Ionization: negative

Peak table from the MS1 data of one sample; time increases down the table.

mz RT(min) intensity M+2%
450.672 2.58 1.9e1 -
276.779 2.58 1.6e1 -
359.700 2.60 2.2e1 -
435.655 2.60 1.1e1 -
140.893 2.64 2.2e1 -
102.930 2.64 1.8e1 -
394.819 2.64 1.5e1 -
244.850 2.67 2.6e1 -
646.591 2.67 1.4e1 -
531.714 2.69 1.9e1 -
218.822 2.69 1.8e1 -
505.594 2.69 1.7e1 -
184.883 2.69 1.6e1 -
217.819 2.69 1.4e1 -
158.934 2.69 1.0e1 -
364.721 2.70 3.1e1 -
148.896 2.70 2.4e1 -
219.818 2.70 1.3e1 -
214.825 2.70 1.1e1 -
320.750 2.72 2.1e1 -
145.891 2.72 1.9e1 -
190.880 2.74 2.6e1 -
202.884 2.75 2.4e1 -
322.737 2.75 2.0e1 -
245.846 2.75 1.2e1 -
452.662 2.81 2.5e1 -
450.666 2.81 1.7e1 -
143.893 2.82 2.7e1 -
418.772 2.82 1.6e1 -
187.882 2.82 1.2e1 -
759.171 2.84 1.5e1 -
238.858 2.86 2.4e1 -
246.850 2.86 2.3e1 -
247.926 2.86 1.8e1 -
137.003 2.87 3.1e1 -
218.817 2.87 1.6e1 -
360.708 2.89 2.0e1 -
401.792 2.89 1.7e1 -
214.821 2.89 1.6e1 -
220.825 2.91 2.9e1 -
